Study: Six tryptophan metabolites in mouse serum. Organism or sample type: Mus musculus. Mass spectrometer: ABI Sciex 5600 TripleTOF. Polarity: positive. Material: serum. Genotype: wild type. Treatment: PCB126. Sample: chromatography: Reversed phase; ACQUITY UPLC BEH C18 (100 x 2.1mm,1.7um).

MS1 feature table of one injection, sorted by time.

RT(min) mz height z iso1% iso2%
9.23 645.184 6.6e2 - - -
9.23 644.187 4.3e2 - - -
9.23 293.136 2.7e2 - - -
9.23 533.172 2.3e2 - - -
9.23 297.168 2.3e2 - - -
9.23 181.122 1.3e2 - - -
9.23 78.999 9.5e1 - - -
9.27 581.349 3.8e2 - - -
9.27 419.263 3.3e2 - - -
9.27 279.183 1.4e2 - - -
9.27 286.135 1.4e2 - - -
9.27 249.180 1.3e2 - - -
9.27 183.063 1.1e2 - - -
9.31 222.145 3.9e2 - - -
9.35 126.965 3.4e2 - - -
9.35 139.112 3.1e2 - - -
9.35 374.221 2.7e2 - - -
9.35 985.439 2.1e2 3 149 -
9.35 575.339 1.3e2 - - -
9.35 221.116 1.3e2 - - -
9.35 158.154 1.2e2 - - -
9.39 498.290 7.5e2 - - -
9.39 985.492 6.3e2 - - -
9.39 583.403 3.9e2 - - -
9.39 985.862 3.6e2 - - -
9.39 360.207 3.6e2 - - -
9.39 114.972 3.5e2 - - -
9.39 98.961 3.5e2 - - -
9.39 258.886 3.5e2 - - -
9.39 221.153 3.3e2 - - -
9.39 542.390 3.1e2 - - -
9.39 161.096 3.1e2 - - -
9.39 570.388 2.9e2 - - -
9.39 305.160 2.8e2 - - -
9.39 125.986 2.8e2 - - -
9.39 410.279 2.7e2 - - -
9.39 327.141 2.7e2 - - -
9.39 985.388 2.5e2 - - -
9.39 272.154 2.4e2 - - -
9.39 267.122 2.2e2 - - -
9.39 237.111 2.0e2 - - -
9.39 316.181 1.9e2 - - -
9.39 145.954 1.6e2 - - -
9.39 247.154 1.6e2 - - -
9.39 216.128 1.6e2 - - -
9.39 113.059 1.6e2 - - -
9.39 433.242 1.4e2 - - -
9.43 874.980 1.3e3 - - -
9.43 875.107 1.3e3 - - -
9.43 777.987 1.2e3 - - -
9.43 777.873 1.1e3 - - -
9.43 875.234 8.8e2 - - -
9.43 777.763 8.1e2 3 120 -
9.43 874.857 7.8e2 2 78 -
9.43 999.689 4.7e2 - - -
9.43 875.483 3.9e2 - - -
9.43 277.141 2.8e2 - - -
9.43 985.601 2.5e2 - - -
9.43 777.537 2.5e2 - - -
9.43 999.403 1.9e2 - - -
9.43 337.164 1.2e2 - - -
9.43 936.368 1.1e2 - - -
9.47 759.530 2.0e3 - - -
9.47 853.720 2.0e3 1 23 -
9.47 975.536 1.7e3 1 38 -
9.47 683.378 1.4e3 - - -
9.47 976.396 1.2e3 - - -
9.47 759.643 1.1e3 - - -
9.47 854.597 9.9e2 - - -
9.47 683.277 9.6e2 2 44 -
9.47 683.578 8.9e2 - - -
9.47 853.596 7.1e2 - - -
9.47 683.177 5.8e2 2 112 -
9.47 975.391 4.8e2 - - -
9.47 281.137 4.5e2 - - -
9.47 999.832 4.5e2 - - -
9.47 621.342 4.2e2 - - -
9.47 700.286 3.9e2 - - -
9.47 387.200 3.5e2 - - -
9.47 468.317 1.5e2 - - -
9.51 854.471 1.6e3 - - -
9.51 683.478 1.5e3 - - -
9.51 758.973 1.5e3 - - -
9.51 241.180 1.2e3 - - -
9.51 223.169 7.2e2 - - -
9.51 621.433 5.1e2 - - -
9.51 983.664 2.8e2 - - -
9.51 621.164 2.3e2 - - -
9.54 571.144 4.4e2 - - -
9.54 625.376 3.4e2 - - -
9.54 393.298 2.5e2 - - -
9.54 385.221 2.1e2 - - -
9.54 214.113 2.0e2 - - -
9.54 153.052 1.8e2 - - -
9.54 432.268 1.6e2 - - -
9.54 311.145 9.9e1 - - -
9.58 567.150 1.1e3 - - -
9.58 569.148 9.6e2 - - -
9.58 547.343 5.0e2 - - -
9.58 463.289 4.1e2 - - -
9.58 279.093 4.1e2 - - -
9.58 390.252 3.7e2 - - -
9.58 172.977 3.0e2 - - -
9.58 126.960 2.6e2 - - -
9.58 477.269 2.3e2 - - -
9.58 313.144 2.0e2 - - -
9.58 258.139 1.9e2 - - -
9.58 821.371 1.9e2 - - -
9.58 393.295 1.8e2 - - -
9.58 110.959 1.6e2 - - -
9.66 237.148 2.8e2 - - -
9.66 191.107 1.7e2 - - -
9.66 59.049 6.4e1 - - -
9.70 507.313 3.2e2 - - -
9.70 503.286 2.0e2 - - -
9.70 415.229 1.7e2 - - -
9.74 330.198 2.8e2 - - -
9.74 279.180 2.7e2 - - -
9.74 397.185 2.2e2 - - -
9.74 142.964 2.1e2 - - -
9.74 442.337 1.7e2 - - -
9.74 235.130 1.7e2 - - -
9.78 238.178 1.5e3 - - -
9.78 347.170 1.2e3 - - -
9.78 426.311 4.7e2 - - -
9.78 605.384 3.9e2 - - -
9.78 251.185 3.8e2 - - -
9.78 68.993 3.7e2 - - -
9.78 184.986 3.1e2 - - -
9.78 195.136 3.0e2 - - -
9.78 502.359 2.8e2 - - -
9.78 345.188 2.0e2 - - -
9.78 69.012 1.8e2 - - -
9.78 225.148 1.5e2 - - -
9.78 307.152 1.3e2 - - -
9.86 263.126 4.5e2 - - -
9.86 241.143 1.5e2 - - -
9.90 239.164 3.3e2 - - -
9.90 239.089 2.7e2 - - -
9.94 343.174 7.0e2 - - -
9.94 496.273 5.5e2 - - -
9.94 483.354 5.4e2 - - -
9.94 313.162 5.1e2 - - -
9.94 396.264 4.3e2 - - -
9.94 131.930 3.8e2 - - -
9.94 511.350 3.7e2 - - -
9.94 541.396 3.7e2 - - -
9.94 163.076 3.2e2 - - -
9.94 641.450 3.1e2 - - -
9.94 468.321 3.0e2 - - -
9.94 551.342 3.0e2 - - -
9.94 503.314 3.0e2 - - -
9.94 323.185 3.0e2 - - -
9.94 55.934 2.6e2 - - -
9.94 456.316 2.6e2 - - -
9.94 61.007 2.5e2 - - -
9.94 101.060 2.2e2 - - -
9.94 272.156 2.2e2 - - -
9.94 274.171 2.2e2 - - -
9.94 374.225 1.5e2 - - -
9.98 261.108 1.1e3 - - -
9.98 181.123 8.4e2 - - -
9.98 171.138 6.6e2 - - -
9.98 335.127 6.4e2 - - -
9.98 337.226 5.0e2 - - -
9.98 267.158 4.7e2 - - -
9.98 341.246 4.2e2 - - -
9.98 590.412 3.4e2 - - -
9.98 369.191 3.3e2 - - -
9.98 293.197 3.2e2 - - -
9.98 454.302 3.1e2 - - -
9.98 327.179 3.0e2 - - -
9.98 627.438 2.9e2 - - -
9.98 974.142 2.7e2 - - -
9.98 115.075 2.0e2 - - -
9.98 90.507 2.0e2 - - -
9.98 313.905 1.9e2 - - -
9.98 325.203 1.6e2 - - -
10.02 932.064 5.7e2 - - -
10.02 223.133 4.0e2 - - -
10.02 459.259 3.4e2 - - -
10.02 392.288 2.3e2 - - -
10.02 461.271 1.9e2 - - -
10.02 599.434 1.6e2 - - -
10.02 138.977 1.6e2 - - -
10.06 401.217 4.7e2 1 42 -
10.06 311.147 4.5e2 - - -
10.06 83.997 3.6e2 - - -
10.06 975.619 3.5e2 - - -
10.06 253.142 2.4e2 - - -
10.06 213.148 1.3e2 - - -
10.10 315.139 4.8e2 - - -
10.10 595.364 3.7e2 - - -
10.10 484.356 3.5e2 - - -
10.10 193.123 2.2e2 - - -
10.10 445.245 1.9e2 - - -
10.10 154.966 1.8e2 - - -
10.10 130.159 1.8e2 - - -
10.10 236.940 1.8e2 - - -
10.10 84.995 1.8e2 - - -
